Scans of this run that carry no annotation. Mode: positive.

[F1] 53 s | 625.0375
mz_values: [393.970, 415.970, 455.988, 475.994, 477.988, 540.006, 541.008, 558.016, 622.029, 623.032]
intensity_values: [18, 13, 18, 21, 37, 103, 13, 33, 999, 167]

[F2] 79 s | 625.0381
mz_values: [393.970, 415.972, 455.987, 475.994, 477.990, 540.006, 541.009, 558.015, 622.029, 623.031]
intensity_values: [19, 14, 19, 21, 39, 102, 14, 34, 999, 175]

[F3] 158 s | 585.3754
mz_values: [102.092, 123.119, 184.169, 202.108, 203.110, 284.185, 302.196, 385.267, 558.019, 585.375]
intensity_values: [364, 67, 75, 560, 37, 97, 67, 104, 119, 999]

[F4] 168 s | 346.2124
mz_values: [110.072, 122.096, 124.076, 126.092, 150.092, 152.109, 176.107, 202.108, 344.195]
intensity_values: [40, 41, 179, 44, 87, 77, 101, 44, 999]

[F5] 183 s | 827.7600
mz_values: [84.082, 102.056, 129.103, 183.150, 213.088, 217.083, 226.118, 240.135, 244.130, 313.185]
intensity_values: [200, 108, 999, 86, 119, 80, 217, 152, 151, 78]

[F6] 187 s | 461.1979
mz_values: [110.070, 129.104, 131.082, 147.115, 285.129, 459.182, 461.198]
intensity_values: [13, 14, 12, 12, 11, 117, 999]

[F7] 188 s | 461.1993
mz_values: [110.074, 129.102, 459.185, 461.198]
intensity_values: [20, 14, 334, 999]

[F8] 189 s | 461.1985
mz_values: [84.047, 120.079, 459.185, 461.199]
intensity_values: [28, 33, 314, 999]

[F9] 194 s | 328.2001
mz_values: [81.071, 99.045, 102.093, 123.118, 143.096, 145.050, 159.066, 202.107, 216.122, 245.149]
intensity_values: [162, 138, 168, 299, 188, 557, 208, 999, 210, 129]

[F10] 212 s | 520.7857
mz_values: [84.083, 86.097, 120.082, 129.102, 518.229, 519.182, 519.243]
intensity_values: [47, 59, 45, 133, 60, 75, 999]

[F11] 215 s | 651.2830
mz_values: [86.099, 129.103, 649.266, 651.282]
intensity_values: [41, 73, 261, 999]

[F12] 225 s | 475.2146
mz_values: [102.092, 123.119, 184.168, 298.162, 403.192, 473.193, 473.286, 475.213]
intensity_values: [159, 122, 40, 53, 149, 52, 97, 999]

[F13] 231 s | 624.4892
mz_values: [311.081, 393.971, 413.977, 455.987, 475.994, 477.989, 540.006, 541.009, 558.017, 622.029]
intensity_values: [22, 21, 16, 19, 23, 45, 108, 16, 42, 999]

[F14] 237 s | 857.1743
mz_values: [86.098, 104.054, 129.103, 136.077, 187.145, 215.140, 260.107, 373.189, 725.933, 789.982]
intensity_values: [267, 274, 620, 278, 274, 303, 999, 324, 282, 292]

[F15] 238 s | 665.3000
mz_values: [84.083, 86.098, 129.102, 201.118, 240.133, 475.213, 622.027, 623.034, 663.285, 665.298]
intensity_values: [20, 24, 33, 15, 20, 17, 112, 22, 16, 999]

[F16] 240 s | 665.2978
mz_values: [86.098, 120.082, 129.104, 475.210, 622.029, 663.285, 665.302]
intensity_values: [29, 32, 76, 26, 133, 44, 999]

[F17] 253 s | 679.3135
mz_values: [129.106, 141.058, 679.316]
intensity_values: [18, 14, 999]

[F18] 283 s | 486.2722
mz_values: [135.065, 368.879, 428.853, 484.216, 484.257, 486.271]
intensity_values: [65, 61, 51, 56, 142, 999]

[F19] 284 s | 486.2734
mz_values: [134.058, 446.864, 484.257, 486.272]
intensity_values: [56, 36, 96, 999]

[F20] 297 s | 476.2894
mz_values: [250.177, 251.181, 474.275, 476.288]
intensity_values: [439, 46, 62, 999]

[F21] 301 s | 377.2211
mz_values: [285.130, 303.151, 375.206, 377.220]
intensity_values: [23, 30, 134, 999]

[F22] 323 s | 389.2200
mz_values: [389.220]
intensity_values: [999]

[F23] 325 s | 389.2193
mz_values: [282.188, 389.221]
intensity_values: [18, 999]

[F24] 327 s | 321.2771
mz_values: [127.074, 139.072, 209.151, 210.153, 251.121, 321.277]
intensity_values: [49, 64, 999, 104, 16, 133]

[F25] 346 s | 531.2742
mz_values: [83.052, 91.056, 111.045, 117.071, 118.087, 119.086, 120.090, 133.065, 135.081, 263.128]
intensity_values: [17, 18, 23, 18, 30, 999, 109, 111, 46, 88]

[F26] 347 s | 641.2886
mz_values: [119.086, 166.039, 175.044, 233.075, 236.089, 242.082, 300.113, 367.149, 367.650, 437.195]
intensity_values: [503, 267, 162, 596, 161, 208, 999, 237, 165, 297]

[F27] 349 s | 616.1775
mz_values: [393.968, 413.978, 455.985, 476.000, 477.984, 540.005, 557.166, 558.016, 558.163, 616.176]
intensity_values: [29, 25, 35, 29, 77, 105, 232, 40, 130, 999]

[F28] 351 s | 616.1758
mz_values: [413.978, 415.972, 475.994, 477.984, 540.004, 557.163, 558.017, 558.167, 614.184, 616.178]
intensity_values: [44, 40, 49, 50, 120, 265, 51, 117, 81, 999]

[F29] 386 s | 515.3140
mz_values: [86.098, 104.108, 146.982, 184.073, 313.274, 459.248, 460.252, 478.330, 485.779, 515.314]
intensity_values: [61, 475, 176, 38, 231, 999, 140, 84, 36, 55]

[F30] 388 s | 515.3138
mz_values: [86.098, 104.108, 146.982, 184.073, 313.273, 314.277, 459.248, 460.252, 478.330, 515.316]
intensity_values: [75, 508, 167, 40, 227, 38, 999, 137, 84, 41]

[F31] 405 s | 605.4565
mz_values: [95.088, 105.071, 121.102, 131.087, 133.101, 145.102, 161.131, 184.074, 303.231, 605.458]
intensity_values: [152, 138, 151, 178, 145, 140, 161, 228, 255, 999]

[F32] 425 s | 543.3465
mz_values: [86.098, 104.108, 146.982, 184.074, 341.305, 342.309, 487.280, 488.284, 506.362, 543.345]
intensity_values: [65, 408, 155, 31, 200, 40, 999, 176, 59, 31]

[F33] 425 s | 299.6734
mz_values: [104.107, 112.992, 131.002, 136.933, 149.014, 172.953, 180.959, 184.073, 216.977, 228.980]
intensity_values: [465, 250, 292, 242, 281, 240, 286, 999, 330, 233]

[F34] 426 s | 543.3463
mz_values: [86.098, 104.108, 146.982, 341.305, 342.306, 477.225, 487.279, 488.283, 506.361, 543.348]
intensity_values: [82, 431, 171, 206, 27, 26, 999, 154, 42, 37]

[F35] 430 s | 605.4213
mz_values: [184.073, 185.078, 341.308, 342.308, 343.313, 602.395, 605.425]
intensity_values: [159, 14, 12, 37, 12, 10, 999]

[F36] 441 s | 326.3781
mz_values: [186.222, 326.378]
intensity_values: [190, 999]

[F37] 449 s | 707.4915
mz_values: [184.073, 185.078, 704.449, 704.523, 707.492]
intensity_values: [466, 50, 21, 17, 999]

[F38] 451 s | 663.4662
mz_values: [184.073, 284.332, 622.033, 663.466]
intensity_values: [125, 16, 19, 999]

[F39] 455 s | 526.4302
mz_values: [86.101, 89.061, 90.065, 133.086, 177.111, 184.074, 283.173, 327.203, 341.305, 524.370]
intensity_values: [116, 517, 126, 999, 421, 736, 126, 785, 658, 143]

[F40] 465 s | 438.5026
mz_values: [184.075, 264.267, 313.274, 438.503]
intensity_values: [203, 63, 47, 999]

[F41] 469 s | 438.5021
mz_values: [184.072, 342.578, 438.502]
intensity_values: [127, 42, 999]

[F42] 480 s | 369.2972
mz_values: [311.293, 312.297, 369.296]
intensity_values: [193, 43, 999]

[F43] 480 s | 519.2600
mz_values: [104.108, 184.072, 293.146, 307.106, 363.171, 388.258, 419.235, 517.292, 517.344, 519.260]
intensity_values: [12, 103, 11, 19, 41, 12, 16, 13, 11, 999]

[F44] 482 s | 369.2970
mz_values: [311.294, 312.296, 338.209, 369.297]
intensity_values: [414, 57, 24, 999]

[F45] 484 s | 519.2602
mz_values: [184.073, 251.052, 256.004, 293.154, 294.150, 307.107, 363.175, 517.343, 519.263]
intensity_values: [502, 77, 62, 54, 50, 73, 127, 57, 999]

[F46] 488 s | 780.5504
mz_values: [86.098, 146.982, 184.073, 185.076, 573.489, 595.467, 596.475, 719.461, 778.536, 780.551]
intensity_values: [36, 131, 999, 51, 48, 61, 39, 61, 117, 77]

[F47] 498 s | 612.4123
mz_values: [612.311, 612.411, 612.814]
intensity_values: [25, 999, 34]

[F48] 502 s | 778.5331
mz_values: [86.097, 146.981, 184.073, 185.076, 573.485, 595.468, 596.471, 719.460, 720.463, 778.532]
intensity_values: [46, 311, 999, 51, 82, 202, 83, 162, 83, 246]

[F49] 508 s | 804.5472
mz_values: [86.098, 146.982, 184.072, 599.500, 621.484, 622.486, 745.474, 746.478, 802.538, 804.549]
intensity_values: [92, 540, 999, 180, 453, 183, 458, 195, 83, 696]

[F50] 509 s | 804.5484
mz_values: [146.981, 184.073, 599.501, 600.503, 621.484, 622.486, 745.475, 746.478, 802.531, 804.549]
intensity_values: [741, 999, 216, 104, 555, 230, 495, 229, 113, 751]

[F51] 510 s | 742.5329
mz_values: [146.980, 164.008, 184.072, 599.501, 600.508, 601.518, 602.523, 603.521, 703.469, 740.515]
intensity_values: [78, 80, 999, 148, 56, 655, 315, 61, 68, 82]

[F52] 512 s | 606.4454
mz_values: [86.098, 104.107, 184.073, 185.074, 258.109, 423.386, 588.444, 604.416, 606.445]
intensity_values: [32, 241, 999, 92, 61, 61, 46, 53, 390]

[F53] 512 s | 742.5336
mz_values: [146.982, 164.009, 184.072, 265.253, 599.502, 600.501, 601.517, 602.518, 603.525, 703.464]
intensity_values: [44, 50, 999, 61, 107, 61, 649, 305, 84, 74]

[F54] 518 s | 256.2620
mz_values: [69.069, 70.068, 83.089, 84.082, 97.103, 238.250, 256.262]
intensity_values: [48, 84, 46, 284, 98, 175, 999]

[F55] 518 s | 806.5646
mz_values: [146.981, 184.072, 185.075, 599.502, 621.483, 622.486, 745.475, 746.477, 804.547, 806.564]
intensity_values: [109, 999, 59, 27, 72, 34, 59, 29, 97, 103]

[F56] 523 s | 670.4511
mz_values: [184.071, 447.280, 667.417, 668.424, 670.454]
intensity_values: [81, 25, 42, 41, 999]

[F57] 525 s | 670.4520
mz_values: [184.072, 622.023, 667.416, 670.453]
intensity_values: [59, 29, 32, 999]

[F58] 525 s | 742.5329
mz_values: [164.007, 184.072, 185.075, 264.267, 337.266, 599.502, 601.516, 602.516, 603.518, 703.459]
intensity_values: [29, 999, 67, 27, 27, 60, 349, 126, 58, 40]

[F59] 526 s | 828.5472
mz_values: [86.098, 146.981, 184.072, 623.499, 645.482, 646.485, 647.489, 769.473, 770.476, 828.546]
intensity_values: [144, 574, 999, 178, 887, 387, 95, 687, 328, 826]

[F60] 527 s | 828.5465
mz_values: [86.097, 146.981, 184.072, 623.500, 645.481, 646.486, 647.491, 769.473, 770.475, 828.546]
intensity_values: [123, 509, 999, 162, 834, 393, 89, 674, 333, 859]

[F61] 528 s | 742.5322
mz_values: [124.999, 146.981, 184.072, 185.074, 599.501, 601.514, 602.515, 603.524, 703.465, 739.460]
intensity_values: [34, 28, 999, 41, 28, 241, 92, 33, 31, 24]

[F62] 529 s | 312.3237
mz_values: [88.076, 310.310, 312.325]
intensity_values: [132, 29, 999]

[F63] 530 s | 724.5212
mz_values: [146.982, 184.072, 361.271, 362.275, 542.488, 544.502, 545.505, 666.478, 668.493, 669.500]
intensity_values: [262, 515, 999, 200, 414, 389, 151, 502, 571, 167]

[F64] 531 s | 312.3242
mz_values: [88.077, 89.075, 310.308, 312.324]
intensity_values: [161, 17, 41, 999]

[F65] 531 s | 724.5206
mz_values: [146.981, 184.072, 361.271, 362.275, 542.486, 544.505, 666.480, 668.493, 669.496, 721.485]
intensity_values: [401, 531, 999, 213, 363, 478, 462, 600, 197, 198]

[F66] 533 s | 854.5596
mz_values: [86.098, 146.981, 184.072, 649.511, 671.496, 672.498, 673.504, 795.488, 796.493, 854.559]
intensity_values: [45, 192, 999, 55, 327, 132, 44, 247, 139, 375]

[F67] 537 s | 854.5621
mz_values: [86.098, 146.981, 184.071, 649.515, 671.497, 672.501, 673.504, 795.487, 796.489, 854.561]
intensity_values: [115, 618, 514, 204, 848, 427, 108, 697, 407, 999]

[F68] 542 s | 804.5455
mz_values: [86.097, 146.981, 184.072, 313.271, 599.499, 621.481, 622.484, 745.472, 746.475, 804.545]
intensity_values: [91, 567, 830, 89, 188, 915, 409, 722, 342, 999]

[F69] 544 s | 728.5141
mz_values: [86.098, 146.981, 184.072, 523.467, 524.473, 545.450, 546.453, 669.441, 670.445, 728.513]
intensity_values: [123, 999, 393, 383, 138, 445, 166, 475, 211, 784]

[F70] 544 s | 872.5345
mz_values: [146.981, 184.071, 621.480, 622.484, 745.475, 746.474, 747.477, 804.545, 805.547, 806.552]
intensity_values: [200, 157, 286, 129, 401, 164, 55, 999, 440, 129]

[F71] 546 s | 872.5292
mz_values: [146.981, 184.072, 599.499, 621.480, 622.484, 745.472, 746.476, 804.544, 805.547, 806.554]
intensity_values: [192, 144, 62, 315, 163, 394, 189, 999, 517, 147]

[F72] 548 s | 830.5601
mz_values: [146.981, 184.071, 645.480, 647.494, 648.498, 769.470, 771.486, 772.491, 828.546, 830.558]
intensity_values: [557, 999, 230, 527, 244, 187, 390, 182, 229, 705]

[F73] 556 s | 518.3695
mz_values: [305.125, 306.130, 361.189, 362.194, 363.192, 417.251, 418.253, 451.370, 473.314, 474.317]
intensity_values: [177, 36, 999, 211, 34, 458, 158, 49, 184, 71]

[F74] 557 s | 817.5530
mz_values: [146.980, 184.071, 185.074, 621.478, 647.496, 754.527, 761.461, 771.488, 804.545, 805.550]
intensity_values: [137, 999, 75, 69, 65, 73, 59, 60, 105, 63]

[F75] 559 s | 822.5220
mz_values: [146.980, 184.071, 571.464, 637.473, 695.457, 696.461, 754.529, 755.529, 761.464, 820.534]
intensity_values: [248, 999, 84, 169, 129, 79, 349, 165, 163, 145]

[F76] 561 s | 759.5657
mz_values: [146.980, 184.071, 185.075, 551.489, 573.472, 697.464, 756.534, 757.513, 758.014, 759.564]
intensity_values: [93, 999, 56, 25, 38, 51, 82, 152, 117, 30]

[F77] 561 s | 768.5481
mz_values: [146.980, 184.071, 185.074, 625.514, 627.529, 628.530, 709.504, 711.522, 754.526, 765.513]
intensity_values: [199, 999, 46, 42, 338, 171, 52, 54, 50, 43]

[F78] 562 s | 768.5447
mz_values: [146.980, 184.072, 185.076, 627.529, 628.534, 709.501, 711.518, 754.535, 765.505, 766.546]
intensity_values: [200, 999, 58, 379, 148, 61, 46, 76, 89, 42]

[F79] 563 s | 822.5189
mz_values: [146.980, 184.071, 185.076, 571.462, 637.476, 695.452, 754.529, 755.534, 761.461, 820.529]
intensity_values: [340, 999, 77, 91, 104, 172, 440, 217, 125, 105]

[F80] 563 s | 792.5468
mz_values: [86.097, 146.980, 184.071, 185.075, 605.547, 647.493, 651.531, 653.541, 754.527, 789.609]
intensity_values: [37, 114, 999, 109, 55, 33, 102, 59, 42, 50]

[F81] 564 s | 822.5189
mz_values: [146.980, 184.071, 571.465, 637.470, 695.454, 754.527, 755.531, 761.459, 762.463, 820.528]
intensity_values: [285, 999, 122, 105, 141, 458, 198, 148, 89, 77]

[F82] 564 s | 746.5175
mz_values: [146.980, 164.007, 184.071, 185.075, 361.269, 387.286, 447.285, 505.328, 679.458, 703.464]
intensity_values: [31, 22, 999, 74, 27, 29, 28, 26, 23, 24]

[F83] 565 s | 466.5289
mz_values: [466.528]
intensity_values: [999]

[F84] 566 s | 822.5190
mz_values: [146.980, 184.071, 185.074, 571.462, 637.470, 695.451, 754.529, 755.533, 761.461, 820.530]
intensity_values: [304, 999, 91, 92, 135, 139, 360, 226, 130, 95]

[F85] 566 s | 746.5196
mz_values: [124.998, 146.984, 184.072, 185.075, 361.268, 385.270, 602.524, 621.411, 743.567, 744.602]
intensity_values: [62, 50, 999, 55, 37, 30, 22, 22, 24, 21]

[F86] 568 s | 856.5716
mz_values: [146.980, 184.069, 305.974, 673.507, 674.516, 797.498, 798.505, 853.076, 853.578, 856.571]
intensity_values: [636, 373, 202, 791, 385, 563, 369, 282, 300, 999]

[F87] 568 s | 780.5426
mz_values: [86.097, 146.980, 184.071, 185.075, 575.497, 597.478, 598.481, 721.469, 722.472, 780.542]
intensity_values: [29, 236, 999, 51, 81, 156, 70, 149, 73, 249]

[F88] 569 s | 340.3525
mz_values: [88.077, 338.340, 340.354]
intensity_values: [167, 84, 999]

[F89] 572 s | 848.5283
mz_values: [146.980, 184.070, 575.498, 597.476, 598.482, 721.468, 722.471, 780.542, 781.542, 782.548]
intensity_values: [354, 158, 110, 252, 102, 342, 173, 999, 478, 92]

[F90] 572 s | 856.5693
mz_values: [146.980, 184.070, 651.525, 652.528, 673.508, 674.510, 797.502, 798.500, 799.499, 856.573]
intensity_values: [646, 247, 143, 89, 893, 521, 585, 394, 91, 999]

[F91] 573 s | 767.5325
mz_values: [146.980, 184.071, 597.479, 627.525, 628.527, 695.454, 721.471, 722.470, 754.534, 758.565]
intensity_values: [264, 999, 96, 274, 88, 78, 126, 85, 110, 80]

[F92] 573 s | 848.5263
mz_values: [146.980, 184.071, 575.497, 597.478, 598.482, 721.473, 722.469, 780.543, 781.546, 782.551]
intensity_values: [348, 140, 67, 229, 95, 352, 148, 999, 531, 113]

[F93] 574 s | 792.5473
mz_values: [86.098, 146.980, 184.070, 185.073, 597.477, 621.477, 651.529, 721.468, 780.542, 781.549]
intensity_values: [46, 262, 999, 126, 76, 75, 60, 113, 154, 99]

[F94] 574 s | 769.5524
mz_values: [146.980, 184.071, 597.479, 627.527, 628.531, 695.450, 721.467, 722.470, 754.521, 758.561]
intensity_values: [269, 999, 117, 229, 90, 63, 135, 58, 116, 82]

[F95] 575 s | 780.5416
mz_values: [86.097, 146.980, 184.071, 575.496, 576.499, 597.478, 598.481, 721.468, 722.472, 780.541]
intensity_values: [84, 809, 531, 288, 125, 603, 254, 639, 302, 999]

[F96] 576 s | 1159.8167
mz_values: [146.980, 184.070, 597.477, 721.468, 722.470, 758.557, 780.541, 781.543, 782.547, 804.541]
intensity_values: [141, 213, 135, 248, 96, 59, 999, 466, 111, 40]

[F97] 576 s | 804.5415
mz_values: [146.980, 184.071, 601.512, 621.478, 622.479, 623.492, 745.467, 746.472, 747.483, 804.541]
intensity_values: [685, 999, 123, 416, 167, 225, 314, 137, 266, 405]

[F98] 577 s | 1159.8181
mz_values: [146.980, 184.070, 597.478, 598.482, 721.465, 722.473, 758.562, 780.541, 781.546, 782.552]
intensity_values: [105, 206, 115, 49, 243, 112, 72, 999, 412, 112]

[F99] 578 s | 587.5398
mz_values: [558.004, 587.540]
intensity_values: [17, 999]

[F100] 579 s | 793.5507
mz_values: [146.980, 164.007, 184.070, 597.477, 649.509, 721.466, 747.483, 780.540, 781.543, 790.523]
intensity_values: [329, 93, 999, 96, 101, 126, 93, 243, 102, 140]

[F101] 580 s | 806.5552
mz_values: [146.980, 184.071, 601.511, 621.477, 623.491, 624.497, 745.467, 747.482, 804.540, 806.555]
intensity_values: [719, 999, 146, 252, 315, 132, 198, 312, 218, 454]

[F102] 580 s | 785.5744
mz_values: [146.980, 184.071, 185.074, 598.482, 599.483, 722.473, 723.473, 781.543, 782.548, 783.551]
intensity_values: [102, 999, 63, 41, 50, 35, 51, 35, 115, 39]

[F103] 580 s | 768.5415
mz_values: [146.980, 184.070, 203.176, 341.301, 627.525, 628.528, 629.535, 721.472, 766.162, 766.491]
intensity_values: [130, 999, 57, 239, 670, 289, 73, 66, 66, 74]

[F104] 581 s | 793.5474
mz_values: [146.980, 164.005, 184.071, 649.506, 721.466, 747.489, 748.486, 780.538, 781.545, 790.523]
intensity_values: [321, 138, 999, 177, 132, 102, 103, 251, 106, 120]

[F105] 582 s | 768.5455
mz_values: [146.980, 184.070, 341.301, 342.304, 627.524, 628.528, 629.528, 721.468, 758.560, 766.557]
intensity_values: [136, 999, 179, 50, 677, 330, 69, 64, 62, 68]

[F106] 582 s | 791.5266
mz_values: [146.979, 164.007, 184.071, 185.074, 649.507, 721.470, 729.473, 747.481, 780.540, 788.546]
intensity_values: [213, 111, 999, 64, 105, 77, 66, 103, 109, 58]

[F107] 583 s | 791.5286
mz_values: [146.979, 164.006, 184.071, 597.477, 649.504, 721.467, 729.470, 747.485, 780.541, 788.545]
intensity_values: [240, 97, 999, 79, 98, 67, 77, 120, 119, 65]

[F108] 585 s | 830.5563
mz_values: [146.980, 184.070, 625.506, 647.491, 648.491, 649.502, 771.483, 772.485, 773.490, 830.553]
intensity_values: [481, 999, 110, 516, 276, 110, 503, 322, 91, 649]

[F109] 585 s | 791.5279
mz_values: [146.980, 164.006, 184.070, 185.074, 649.508, 721.466, 729.473, 747.480, 780.539, 788.547]
intensity_values: [237, 98, 999, 91, 132, 87, 96, 138, 125, 84]

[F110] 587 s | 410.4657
mz_values: [184.074, 264.269, 410.464]
intensity_values: [142, 38, 999]

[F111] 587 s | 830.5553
mz_values: [146.980, 184.070, 625.509, 647.489, 648.490, 771.480, 772.491, 773.497, 776.571, 830.552]
intensity_values: [575, 999, 121, 635, 297, 592, 312, 104, 119, 980]

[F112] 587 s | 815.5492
mz_values: [146.980, 184.070, 185.075, 631.501, 755.488, 756.484, 780.539, 812.503, 813.509, 815.548]
intensity_values: [98, 999, 52, 35, 89, 50, 44, 85, 37, 493]

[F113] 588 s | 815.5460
mz_values: [86.097, 146.980, 184.071, 185.073, 755.484, 756.487, 780.540, 812.507, 813.518, 815.549]
intensity_values: [31, 107, 999, 67, 105, 38, 36, 88, 57, 791]

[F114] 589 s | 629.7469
mz_values: [226.949, 629.743]
intensity_values: [109, 999]

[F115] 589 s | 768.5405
mz_values: [146.980, 184.070, 185.075, 203.174, 226.945, 341.300, 627.525, 628.525, 629.535, 766.561]
intensity_values: [88, 999, 71, 35, 41, 133, 420, 231, 60, 64]

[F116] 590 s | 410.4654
mz_values: [124.998, 184.069, 186.221, 242.283, 264.265, 410.466]
intensity_values: [32, 100, 30, 29, 46, 999]

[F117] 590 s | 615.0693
mz_values: [283.265, 310.312, 615.069]
intensity_values: [48, 44, 999]

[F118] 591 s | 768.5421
mz_values: [146.981, 184.070, 185.073, 203.178, 341.300, 627.526, 628.529, 629.533, 721.468, 766.563]
intensity_values: [60, 999, 66, 47, 185, 420, 220, 72, 41, 68]

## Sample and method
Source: Mus musculus
Instrument: impact
Preparation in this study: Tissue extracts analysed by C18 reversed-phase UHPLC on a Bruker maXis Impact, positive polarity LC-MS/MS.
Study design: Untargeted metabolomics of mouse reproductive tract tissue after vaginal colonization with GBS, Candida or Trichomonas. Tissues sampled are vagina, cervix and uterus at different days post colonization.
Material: uterus
Method: C18 RP-UHPLC positive maXis Impact
